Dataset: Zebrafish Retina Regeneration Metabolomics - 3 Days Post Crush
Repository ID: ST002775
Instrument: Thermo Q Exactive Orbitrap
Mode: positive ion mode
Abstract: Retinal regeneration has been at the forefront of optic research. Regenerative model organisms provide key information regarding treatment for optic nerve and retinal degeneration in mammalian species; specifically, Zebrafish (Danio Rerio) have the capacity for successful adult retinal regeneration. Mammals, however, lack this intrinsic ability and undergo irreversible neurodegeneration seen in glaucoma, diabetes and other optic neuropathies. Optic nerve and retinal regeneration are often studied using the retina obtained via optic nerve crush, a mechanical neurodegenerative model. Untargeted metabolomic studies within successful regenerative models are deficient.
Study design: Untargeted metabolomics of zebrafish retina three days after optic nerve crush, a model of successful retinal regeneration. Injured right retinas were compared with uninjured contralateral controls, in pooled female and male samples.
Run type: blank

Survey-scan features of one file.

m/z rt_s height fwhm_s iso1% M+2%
177.112 406 3.1e4 9 - -
156.063 407 4.2e4 70 - -
238.967 407 3.2e4 12 - -
297.239 407 2.6e4 13 - -
151.123 408 4.2e4 86 - -
388.022 408 4.0e4 38 - -
164.136 408 2.8e4 60 - -
511.993 408 2.7e4 12 - -
152.016 408 2.6e4 16 - -
169.159 408 2.6e4 30 - -
102.055 409 4.5e4 42 - -
320.884 409 4.3e4 41 - -
450.018 409 4.2e4 131 - -
101.079 409 3.4e4 57 - -
305.001 409 2.7e4 22 - -
371.315 409 2.6e4 8 - -
99.044 409 2.4e4 15 - -
281.993 410 6.3e4 9 - -
193.974 410 5.2e4 62 - -
173.021 410 5.1e4 18 - -
283.876 411 5.0e4 65 - -
347.996 411 3.6e4 30 - -
179.064 411 2.4e4 13 - -
251.164 411 2.2e4 9 - -
98.072 412 3.8e4 73 - -
380.851 412 2.9e4 12 - -
399.250 412 2.9e4 17 - -
172.097 412 2.5e4 7 - -
320.933 412 2.4e4 10 - -
235.205 412 2.4e4 15 - -
242.907 413 3.7e4 59 - -
254.899 413 3.6e4 24 - -
224.886 413 3.3e4 45 - -
269.174 413 2.4e4 16 - -
180.904 415 5.0e4 35 - -
300.905 415 3.9e4 20 - -
342.847 415 3.5e4 5 - -
175.119 415 3.1e4 5 - -
178.009 415 2.8e4 22 - -
236.172 415 2.8e4 70 - -
172.133 415 2.6e4 19 - -
346.859 416 4.7e4 12 - -
306.871 416 3.9e4 13 - -
242.873 416 3.4e4 7 - -
278.872 416 3.3e4 6 - -
186.074 416 3.0e4 5 - -
320.865 416 2.9e4 4 - -
524.806 417 5.3e4 6 - -
152.082 417 4.9e4 457 - -
360.362 417 3.9e4 136 - -
296.882 417 3.7e4 10 - -
297.916 417 3.4e4 9 - -
95.086 417 3.2e4 55 - -
445.120 417 3.0e4 6 - -
112.112 417 2.4e4 6 - -
245.945 418 3.5e4 14 - -
324.877 418 3.4e4 6 - -
121.029 418 3.1e4 75 - -
264.911 419 5.2e4 42 - -
398.839 419 5.1e4 31 - -
490.995 419 3.3e4 6 - -
213.149 419 2.8e4 17 - -
511.993 419 2.8e4 8 - -
322.873 420 5.6e4 38 - -
84.045 421 5.1e4 378 - -
177.106 421 4.4e4 59 - -
293.945 421 4.2e4 13 - -
292.284 421 3.7e4 209 - -
212.100 421 3.2e4 85 - -
141.164 421 2.6e4 4 - -
445.973 423 5.9e4 52 - -
384.870 423 4.1e4 15 - -
490.011 423 3.4e4 5 - -
522.799 424 5.7e4 18 - -
300.891 424 5.5e4 41 - -
144.952 424 4.4e4 45 - -
120.066 424 3.6e4 18 - -
108.045 424 3.2e4 7 - -
424.821 424 3.1e4 10 - -
179.064 424 2.6e4 7 - -
172.097 424 2.6e4 8 - -
358.876 425 5.2e4 9 - -
183.975 425 4.9e4 45 - -
458.860 425 4.8e4 15 - -
736.725 425 4.6e4 17 - -
550.820 425 4.2e4 14 - -
212.143 425 3.5e4 114 - -
328.011 425 3.4e4 200 - -
228.196 425 3.4e4 170 - -
278.910 426 6.2e4 17 - -
288.253 426 5.0e4 72 - -
253.008 426 4.6e4 15 - -
336.943 426 4.5e4 25 - -
302.269 426 3.4e4 16 - -
90.055 426 2.8e4 15 - -
205.138 427 5.8e4 175 - -
185.117 427 5.7e4 357 - -
470.816 427 5.6e4 20 - -
136.062 427 5.5e4 40 - -
304.032 427 5.0e4 67 - -
